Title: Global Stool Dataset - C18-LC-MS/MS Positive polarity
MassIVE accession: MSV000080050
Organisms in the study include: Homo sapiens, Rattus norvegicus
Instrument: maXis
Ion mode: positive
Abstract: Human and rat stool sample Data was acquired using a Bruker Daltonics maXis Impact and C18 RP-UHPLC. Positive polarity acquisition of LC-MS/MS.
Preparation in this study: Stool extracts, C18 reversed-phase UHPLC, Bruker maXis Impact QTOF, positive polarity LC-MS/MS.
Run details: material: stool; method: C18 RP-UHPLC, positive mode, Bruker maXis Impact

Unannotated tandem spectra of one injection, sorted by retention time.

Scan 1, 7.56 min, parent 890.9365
300.147;15.1 | 328.153;10.4 | 430.210;11.6 | 458.218;100.0
459.219;16.4

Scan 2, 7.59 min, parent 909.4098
207.093;10.6 | 235.097;28.3 | 291.149;28.8 | 306.169;10.7
344.126;11.9 | 352.175;6.4 | 362.223;6.8 | 446.181;18.6
458.215;30.0 | 459.216;10.4 | 474.190;100.0 | 475.194;28.1
476.192;9.2 | 492.192;8.8

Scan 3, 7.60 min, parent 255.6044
91.055;23.4 | 105.068;22.4 | 110.027;27.2 | 165.070;21.0
192.080;39.7 | 206.029;26.5 | 207.045;42.9 | 218.031;22.0
232.043;31.3 | 243.067;42.5 | 247.054;100.0 | 248.059;39.1
250.053;68.8 | 251.054;43.9

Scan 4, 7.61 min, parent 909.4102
207.092;9.4 | 235.097;16.7 | 291.150;15.4 | 306.170;10.0
344.128;13.0 | 352.177;8.5 | 418.223;5.8 | 436.234;8.4
446.179;9.2 | 458.216;19.6 | 459.221;5.7 | 474.190;100.0
475.192;34.7 | 476.188;9.2

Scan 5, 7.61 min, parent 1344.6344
155.069;48.2 | 235.098;18.2 | 408.226;14.9 | 418.222;15.8
446.176;13.6 | 458.215;18.8 | 464.186;15.5 | 474.186;59.1
475.192;16.9 | 492.190;38.8 | 853.392;14.7 | 909.409;100.0
910.413;75.5 | 911.415;18.8

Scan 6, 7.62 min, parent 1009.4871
155.071;15.2 | 291.148;11.6 | 300.147;12.1 | 401.199;9.6
416.193;19.5 | 430.208;11.3 | 458.216;61.6 | 459.219;24.2
466.196;9.9 | 546.256;47.1 | 547.258;11.6 | 574.263;100.0
575.263;32.4 | 576.267;9.9

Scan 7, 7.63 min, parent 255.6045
105.069;13.0 | 167.087;12.6 | 178.077;14.5 | 192.080;20.2
207.045;24.4 | 207.091;12.1 | 220.036;11.6 | 225.057;19.0
230.114;12.1 | 232.041;15.8 | 246.045;14.2 | 247.054;100.0
250.052;35.6 | 254.045;17.9

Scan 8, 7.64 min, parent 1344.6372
155.070;72.9 | 173.080;25.2 | 205.106;17.1 | 235.100;18.0
291.151;17.8 | 418.222;19.9 | 458.213;27.1 | 474.188;61.9
475.192;21.1 | 492.192;44.9 | 853.400;21.0 | 909.409;100.0
910.409;74.0 | 911.411;23.1

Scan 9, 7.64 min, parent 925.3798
207.091;36.7 | 235.097;74.3 | 291.149;50.7 | 292.154;21.0
306.171;49.0 | 352.172;27.8 | 362.224;19.0 | 408.226;19.7
418.223;31.2 | 458.218;100.0 | 459.220;20.3 | 487.206;32.8
491.297;32.9 | 493.313;45.0

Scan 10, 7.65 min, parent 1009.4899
155.069;14.1 | 235.097;7.9 | 300.146;9.0 | 306.167;9.1
388.188;9.5 | 416.194;8.9 | 430.210;7.5 | 458.216;57.6
459.219;14.7 | 546.258;36.4 | 547.257;7.1 | 574.262;100.0
575.265;42.8 | 576.266;10.1

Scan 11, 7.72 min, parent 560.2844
178.077;52.9 | 179.084;23.1 | 271.133;41.3 | 272.138;28.9
285.137;52.5 | 374.210;52.7 | 375.212;22.9 | 401.194;41.4
402.214;100.0 | 403.218;36.7 | 415.198;24.7 | 430.222;26.4
532.277;67.1 | 560.284;68.2

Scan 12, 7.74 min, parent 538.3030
101.060;22.3 | 192.081;6.9 | 194.096;41.3 | 195.081;5.8
195.098;6.2 | 207.091;10.3 | 221.107;25.5 | 235.098;6.7
237.113;100.0 | 238.116;14.8 | 309.159;15.2 | 337.166;26.7
338.168;6.0 | 408.238;7.0

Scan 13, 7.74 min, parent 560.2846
178.077;66.7 | 179.085;24.7 | 271.133;72.0 | 281.152;31.1
285.136;78.3 | 309.159;21.8 | 374.208;59.1 | 401.196;34.8
402.214;100.0 | 403.217;32.3 | 415.198;27.7 | 430.221;34.1
532.278;64.4 | 560.285;81.6

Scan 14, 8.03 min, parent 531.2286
251.122;37.4 | 279.118;17.7 | 338.154;38.8 | 348.178;16.5
362.118;40.7 | 376.172;23.0 | 379.121;28.7 | 380.125;25.8
380.200;100.0 | 381.204;16.2 | 394.180;68.6 | 395.183;24.8
406.181;70.5 | 407.184;25.6

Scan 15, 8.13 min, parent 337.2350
135.044;65.8 | 165.072;20.6 | 191.083;19.6 | 203.091;23.0
204.083;17.0 | 231.077;26.1 | 266.055;30.9 | 267.070;25.4
289.086;22.5 | 290.083;19.4 | 295.196;17.9 | 321.286;20.4
335.234;19.1 | 337.236;100.0

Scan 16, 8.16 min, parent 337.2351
135.044;20.6 | 165.123;8.0 | 202.080;9.2 | 202.114;7.9
203.086;13.8 | 205.108;8.2 | 209.058;11.9 | 231.085;19.3
261.092;17.7 | 267.068;8.9 | 283.130;8.3 | 310.348;8.5
319.222;14.2 | 337.235;100.0

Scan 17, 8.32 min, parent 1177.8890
339.269;28.4 | 340.272;6.0 | 357.283;100.0 | 357.901;7.0
358.284;85.3 | 359.285;12.6 | 375.291;66.6 | 376.293;16.1
393.300;6.8 | 767.583;7.4 | 768.586;4.4 | 785.596;29.5
786.599;23.4 | 787.600;6.7

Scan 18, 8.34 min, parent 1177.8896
339.269;20.5 | 340.272;4.4 | 357.283;100.0 | 357.900;4.7
358.284;76.8 | 359.286;9.5 | 375.291;57.4 | 376.293;12.9
393.301;5.2 | 767.583;6.3 | 785.597;28.3 | 786.599;19.8
787.600;4.3

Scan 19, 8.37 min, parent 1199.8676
413.266;4.8 | 415.283;100.0 | 416.286;25.0 | 433.292;11.1
807.574;13.5 | 808.577;7.2

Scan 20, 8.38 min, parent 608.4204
161.132;8.4 | 215.179;7.4 | 221.152;5.3 | 247.168;8.0
357.278;100.0 | 358.281;25.8 | 413.237;10.7 | 429.232;7.1
431.248;29.2 | 432.248;8.4 | 447.243;13.8 | 449.257;43.1
450.261;12.1 | 467.267;10.3

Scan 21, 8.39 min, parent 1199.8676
415.282;100.0 | 416.285;23.2 | 417.289;4.8 | 433.292;11.7
807.575;10.5 | 808.576;7.0

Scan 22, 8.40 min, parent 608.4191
161.131;6.0 | 215.179;7.2 | 229.194;6.2 | 357.280;100.0
358.281;31.7 | 413.235;6.8 | 429.229;5.5 | 431.247;25.6
432.249;9.9 | 447.242;13.0 | 449.256;42.2 | 449.314;5.7
450.259;12.5 | 467.267;22.7

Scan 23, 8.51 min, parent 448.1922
123.024;28.3 | 178.076;13.0 | 180.082;14.9 | 192.086;26.4
193.090;23.6 | 194.095;17.7 | 204.080;16.3 | 206.085;14.1
210.092;45.6 | 214.067;20.5 | 221.108;51.3 | 241.065;14.0
249.114;100.0 | 250.115;21.1

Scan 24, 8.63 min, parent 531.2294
238.103;9.4 | 250.101;10.6 | 292.150;10.6 | 306.128;9.1
320.144;18.3 | 338.155;41.6 | 339.159;8.2 | 380.202;87.2
381.204;29.2 | 396.233;22.1 | 406.181;100.0 | 407.185;28.6
408.185;8.6 | 531.228;10.2

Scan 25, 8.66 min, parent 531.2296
250.102;18.1 | 292.147;16.6 | 306.128;12.5 | 318.164;8.1
320.144;14.0 | 338.154;45.1 | 339.159;14.6 | 380.201;70.5
381.204;20.0 | 396.233;21.2 | 406.181;100.0 | 407.184;21.7
408.183;8.3 | 531.226;10.8

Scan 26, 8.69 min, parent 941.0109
129.103;8.6 | 155.068;15.7 | 181.100;9.0 | 187.107;100.0
188.110;19.9 | 191.092;6.2 | 209.092;20.2 | 242.187;9.3
298.140;14.1 | 316.154;10.1 | 487.752;8.0 | 499.288;9.2
544.285;7.5 | 646.343;7.6

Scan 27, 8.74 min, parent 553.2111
375.122;24.4 | 376.129;7.1 | 402.110;77.5 | 403.114;16.7
417.171;9.7 | 418.176;15.2 | 419.182;5.3 | 492.145;11.8
493.150;4.6 | 510.155;100.0 | 511.159;52.0 | 512.163;11.9
519.201;4.2 | 553.210;63.8

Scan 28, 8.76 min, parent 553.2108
121.102;6.5 | 375.124;23.0 | 376.128;6.3 | 402.111;82.6
403.114;24.4 | 417.169;6.4 | 418.178;17.9 | 419.180;9.0
423.107;8.6 | 446.167;6.5 | 510.156;100.0 | 511.159;36.7
512.165;14.5 | 553.212;53.9

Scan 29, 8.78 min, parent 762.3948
141.058;4.1 | 155.068;13.3 | 180.101;7.4 | 187.111;5.9
195.119;4.4 | 285.131;5.0 | 300.146;18.5 | 301.150;6.4
328.152;15.8 | 329.158;4.7 | 430.209;20.1 | 458.215;100.0
459.216;34.7 | 460.223;4.6

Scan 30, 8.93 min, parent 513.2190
250.103;9.9 | 277.126;10.2 | 278.132;32.7 | 292.151;13.2
304.114;19.8 | 360.176;9.5 | 376.201;7.7 | 378.186;100.0
379.189;24.3 | 404.166;90.4 | 405.170;28.2 | 406.175;8.4
422.174;11.3 | 513.216;41.3
